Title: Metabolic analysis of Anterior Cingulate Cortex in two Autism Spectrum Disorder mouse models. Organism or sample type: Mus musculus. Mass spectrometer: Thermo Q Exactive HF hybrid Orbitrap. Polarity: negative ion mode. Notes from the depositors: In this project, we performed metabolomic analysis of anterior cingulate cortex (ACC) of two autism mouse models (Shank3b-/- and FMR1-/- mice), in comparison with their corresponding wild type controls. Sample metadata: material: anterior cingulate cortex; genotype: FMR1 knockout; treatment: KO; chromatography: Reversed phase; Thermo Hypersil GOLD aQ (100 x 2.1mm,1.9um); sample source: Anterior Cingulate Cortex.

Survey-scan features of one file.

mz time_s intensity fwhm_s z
1294.593 735 1.7e5 3 -
801.175 735 1.7e5 4 -
937.199 735 1.6e5 3 -
132.013 735 1.6e5 37 -
220.036 735 1.5e5 11 -
216.039 735 7.9e5 16 -
885.509 735 4.9e5 3 -
841.433 735 4.7e5 4 -
938.145 735 4.2e5 5 -
888.610 735 4.1e5 5 -
841.233 735 4.0e5 6 -
986.869 735 3.9e5 2 -
882.618 735 3.5e5 4 -
1122.046 735 3.2e5 6 -
838.438 735 3.1e5 5 -
1048.548 735 3.0e5 4 -
888.715 735 2.9e5 6 -
1055.477 735 2.7e5 7 -
844.180 735 2.6e5 4 -
1118.117 735 2.5e5 5 -
838.636 735 2.5e5 3 -
379.217 735 2.2e5 6 -
201.150 735 2.0e5 3 -
937.035 735 1.9e5 6 -
1050.857 735 1.9e5 3 -
888.453 735 1.8e5 5 -
1299.280 735 1.8e5 4 -
1118.251 735 1.8e5 7 -
844.330 735 1.7e5 8 -
130.930 735 1.2e5 6 -
221.032 735 1.1e5 9 -
193.031 735 1.1e5 24 -
217.004 736 7.2e5 10 -
885.562 736 6.1e5 4 -
934.871 736 5.6e5 3 -
989.923 736 5.1e5 5 -
993.154 736 4.9e5 5 -
990.099 736 4.8e5 4 -
885.614 736 4.8e5 6 -
989.981 736 4.6e5 5 1
1052.106 736 4.5e5 2 -
885.667 736 4.5e5 4 -
986.751 736 3.9e5 2 -
986.514 736 3.8e5 4 -
1055.350 736 3.7e5 4 -
1121.847 736 3.7e5 5 -
1048.298 736 3.3e5 4 -
888.557 736 3.3e5 3 -
882.723 736 3.2e5 4 -
1055.540 736 3.2e5 5 -
888.821 736 3.1e5 4 -
990.157 736 3.1e5 5 -
844.130 736 2.9e5 4 -
990.274 736 2.9e5 4 -
935.205 736 2.9e5 5 -
841.484 736 2.9e5 5 -
1125.773 736 2.8e5 3 -
1118.319 736 2.8e5 4 -
1206.547 736 2.7e5 4 -
882.511 736 2.7e5 5 -
798.416 736 2.6e5 4 -
937.923 736 2.6e5 4 -
838.536 736 2.5e5 5 -
841.082 736 2.5e5 5 2
888.399 736 2.5e5 7 -
838.737 736 2.4e5 3 -
803.979 736 2.4e5 3 -
1206.329 736 2.3e5 6 -
1202.265 736 2.2e5 6 -
267.014 736 2.2e5 7 -
266.018 736 2.2e5 7 -
996.738 736 2.2e5 5 -
932.044 736 2.0e5 5 -
882.460 736 1.9e5 6 -
1052.291 736 1.9e5 2 -
1055.602 736 1.9e5 8 -
1125.709 736 1.8e5 5 3
1198.199 736 1.8e5 3 -
764.802 736 1.7e5 4 -
1299.358 736 1.7e5 6 -
938.367 736 1.6e5 4 -
1201.976 736 1.6e5 5 2
1126.240 736 1.6e5 4 -
992.095 736 1.5e5 3 -
941.196 736 1.4e5 7 -
937.810 736 1.4e5 5 -
1059.097 736 1.3e5 4 -
1053.167 736 1.3e5 7 -
245.067 736 1.2e5 12 -
231.051 736 8.0e5 14 -
989.746 736 4.3e5 4 -
989.804 736 4.2e5 5 -
1121.980 736 4.1e5 5 -
937.979 736 4.0e5 5 -
931.709 736 3.8e5 4 -
935.149 736 3.8e5 2 -
993.273 736 3.7e5 3 -
882.671 736 3.7e5 4 -
1051.982 736 3.6e5 4 -
986.632 736 3.6e5 6 1
133.924 736 3.5e5 7 -
993.389 736 3.4e5 4 -
1051.667 736 3.4e5 4 -
1125.840 736 3.1e5 7 -
1122.380 736 2.9e5 5 -
841.182 736 2.6e5 4 -
798.655 736 2.6e5 3 -
931.541 736 2.5e5 5 3
1055.163 736 2.5e5 5 -
990.217 736 2.5e5 5 -
1118.451 736 2.5e5 3 -
798.510 736 2.2e5 5 -
1125.575 736 2.0e5 4 3
941.084 736 1.9e5 7 -
1202.049 736 1.7e5 3 2
1294.669 736 1.6e5 4 -
1295.055 736 1.5e5 4 -
1048.485 736 1.5e5 3 -
941.252 736 1.5e5 4 -
311.022 736 1.4e5 8 -
996.856 736 1.2e5 6 -
192.035 736 1.2e5 17 -
882.829 736 5.3e5 2 -
934.982 736 5.0e5 5 -
938.033 736 4.8e5 3 -
986.573 736 3.9e5 6 -
993.446 736 3.9e5 6 -
934.759 736 3.7e5 5 3
931.820 736 3.3e5 4 -
421.119 736 3.3e5 6 1
882.565 736 3.2e5 4 -
888.768 736 3.0e5 4 -
885.879 736 3.0e5 5 -
801.127 736 3.0e5 7 -
801.223 736 2.8e5 5 -
1294.980 736 2.6e5 5 -
1048.360 736 2.6e5 6 -
1206.402 736 2.6e5 4 -
1122.313 736 2.2e5 5 -
993.036 736 2.2e5 2 -
1202.408 736 2.2e5 6 -
996.563 736 2.1e5 4 -
885.930 736 2.1e5 4 -
208.922 736 2.1e5 12 -
844.080 736 2.0e5 6 -
1206.257 736 2.0e5 4 -
1058.909 736 1.8e5 5 -
937.865 736 1.8e5 8 3
1206.473 736 1.7e5 6 -
996.502 736 1.6e5 7 -
764.848 736 1.6e5 4 -
1202.618 736 1.2e5 3 -
1299.435 736 1.2e5 6 -
1299.589 736 1.2e5 3 -
764.712 736 1.2e5 3 -
114.950 736 1.1e5 13 -
934.815 737 5.6e5 4 -
934.927 737 5.6e5 4 -
841.283 737 5.0e5 5 -
931.764 737 4.2e5 3 -
376.217 737 4.1e5 3 -
885.773 737 4.0e5 5 -
1055.224 737 4.0e5 3 -
885.402 737 3.6e5 4 -
1202.195 737 3.5e5 4 -
841.333 737 3.4e5 4 -
931.597 737 3.3e5 5 3
1202.336 737 3.2e5 6 -
993.330 737 3.0e5 7 -
989.687 737 2.9e5 5 -
885.456 737 2.8e5 7 -
1121.912 737 2.7e5 7 -
841.132 737 2.7e5 6 -
801.269 737 2.6e5 4 -
938.311 737 2.6e5 6 -
931.987 737 2.4e5 5 -
838.587 737 2.4e5 6 -
1055.287 737 2.3e5 6 2
933.817 737 2.3e5 6 -
884.666 737 2.3e5 6 -
838.387 737 2.2e5 5 -
993.508 737 2.2e5 5 -
992.155 737 2.1e5 4 -
1202.124 737 2.0e5 6 -
1294.746 737 2.0e5 4 -
1129.638 737 2.0e5 4 -
988.804 737 1.9e5 6 -
887.717 737 1.9e5 4 -
1121.778 737 1.8e5 4 3
887.820 737 1.8e5 5 -
232.976 737 1.7e5 6 -
1118.384 737 1.6e5 5 -
1118.182 737 1.6e5 6 -
1126.175 737 1.5e5 7 -
279.128 737 1.4e5 2 -
1055.852 737 1.3e5 6 -
990.039 737 5.8e5 4 -
885.824 737 4.6e5 4 -
1055.412 737 3.9e5 6 -
1051.919 737 3.6e5 6 -
